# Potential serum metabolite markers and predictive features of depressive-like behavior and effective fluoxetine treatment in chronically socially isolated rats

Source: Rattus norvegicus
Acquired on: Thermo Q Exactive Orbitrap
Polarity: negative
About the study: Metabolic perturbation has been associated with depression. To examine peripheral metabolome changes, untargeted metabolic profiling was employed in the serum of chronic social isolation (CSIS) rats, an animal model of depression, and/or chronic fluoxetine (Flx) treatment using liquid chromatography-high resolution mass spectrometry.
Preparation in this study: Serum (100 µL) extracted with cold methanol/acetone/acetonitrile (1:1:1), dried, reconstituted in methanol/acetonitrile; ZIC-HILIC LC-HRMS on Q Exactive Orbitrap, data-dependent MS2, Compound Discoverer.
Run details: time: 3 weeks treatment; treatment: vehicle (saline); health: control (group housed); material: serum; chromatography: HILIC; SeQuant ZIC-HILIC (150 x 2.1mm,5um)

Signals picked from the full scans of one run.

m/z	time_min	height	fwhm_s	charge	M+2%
315.1672	15.26	6.8e4	17	-	-
89.0031	15.26	5.0e4	30	-	-
89.0163	15.26	3.9e4	30	-	-
223.1091	15.26	3.8e4	20	-	-
89.0324	15.26	3.4e4	20	-	-
286.1043	15.26	1.3e4	17	-	-
239.0168	15.32	8.9e4	17	-	-
214.1314	15.32	6.8e4	13	-	-
221.0605	15.32	3.6e4	13	-	-
171.9873	15.32	1.3e4	92	-	-
177.0129	15.32	1.0e4	66	-	-
220.0081	15.32	9.5e3	40	-	-
174.0027	15.37	4.7e5	40	-	-
101.0254	15.37	3.5e5	23	-	-
71.0139	15.37	1.4e5	96	-	-
131.0725	15.37	1.2e5	53	-	-
269.0877	15.37	1.1e5	23	1	-
135.0311	15.37	1.0e5	20	-	-
283.1046	15.37	6.2e4	13	-	-
247.0309	15.37	5.7e4	17	-	-
254.1123	15.37	5.2e4	13	-	-
146.9842	15.37	5.0e4	105	-	-
127.0162	15.37	4.1e4	957	-	-
194.1395	15.37	3.8e4	13	-	-
243.0237	15.37	2.7e4	17	-	-
148.9810	15.37	2.6e4	40	-	-
112.0166	15.37	2.1e4	30	-	-
238.9498	15.37	1.5e4	36	-	-
126.9063	15.37	1.4e4	82	-	-
202.0421	15.37	1.3e4	23	-	-
260.9982	15.37	1.3e4	13	-	-
240.9469	15.37	1.2e4	40	-	-
154.9484	15.37	9.6e3	30	-	-
204.0485	15.37	9.3e3	43	-	-
110.0010	15.37	9.1e3	43	-	-
154.9972	15.37	8.9e3	56	-	-
136.9110	15.37	8.2e3	112	-	-
187.1207	15.43	7.8e4	13	-	-
89.0028	15.43	7.3e4	46	-	-
131.0838	15.43	1.8e4	13	-	-
334.8797	15.43	7.9e3	50	-	-
257.1257	15.48	4.7e4	13	-	-
258.1820	15.48	1.2e4	13	-	-
224.0416	15.48	1.1e4	76	-	-
122.0736	15.48	9.7e3	23	-	-
141.0569	15.48	8.1e3	89	-	-
146.9671	15.54	4.4e5	99	-	-
116.9084	15.54	1.7e5	13	-	-
286.1884	15.54	4.4e4	13	-	-
92.9286	15.54	2.4e4	96	-	-
197.9638	15.54	2.3e4	96	-	-
292.9865	15.54	1.1e4	116	-	-
112.0054	15.54	8.2e3	43	-	-
138.0319	15.59	2.7e4	80	-	-
89.0372	15.59	2.5e4	43	-	-
112.9828	15.59	1.4e4	36	-	-
326.9032	15.59	8.6e3	20	-	-
129.0572	15.65	3.3e5	33	-	-
244.1302	15.65	8.7e4	20	-	-
284.1614	15.65	3.7e4	30	1	-
135.0310	15.70	9.5e4	13	-	-
302.1468	15.70	8.7e4	13	-	-
218.9826	15.70	9.0e3	63	-	-
178.9783	15.70	8.8e3	102	-	-
186.1255	15.76	2.8e5	13	1	-
172.1100	15.76	2.4e5	13	-	-
116.9084	15.76	1.9e5	43	-	-
178.9211	15.76	8.4e4	116	-	-
145.0994	15.76	5.3e4	17	-	-
216.8944	15.76	3.6e4	23	-	-
180.9182	15.76	3.2e4	36	-	-
270.1458	15.76	9.4e3	20	-	-
176.9258	15.76	8.7e3	20	-	-
94.0395	15.76	8.5e3	23	-	-
164.8370	15.81	4.4e5	17	-	-
75.0089	15.81	4.0e5	79	-	-
126.9373	15.81	3.6e5	30	-	-
189.8588	15.81	3.4e5	17	-	-
159.8796	15.81	1.5e5	13	-	-
141.8691	15.81	1.0e5	13	-	-
161.8767	15.81	8.6e4	13	-	-
158.8477	15.81	8.5e4	17	-	-
164.9483	15.81	6.5e4	17	-	-
214.8805	15.81	6.4e4	10	-	-
183.8490	15.81	5.5e4	13	-	-
191.8558	15.81	5.4e4	23	-	-
166.8340	15.81	3.9e4	17	-	-
214.8976	15.81	3.6e4	40	-	-
185.8665	15.81	2.9e4	10	-	-
170.8341	15.81	2.9e4	17	-	-
168.8371	15.81	2.7e4	23	-	-
98.9652	15.81	2.6e4	13	-	-
122.8956	15.81	2.3e4	23	-	-
210.9410	15.81	1.7e4	17	-	-
172.8308	15.81	1.6e4	17	-	-
185.1190	15.81	1.6e4	172	-	-
254.9169	15.81	1.4e4	17	-	-
164.0363	15.81	9.0e3	169	-	-
98.9568	15.87	1.3e5	17	-	-
216.9097	15.87	8.7e4	13	-	-
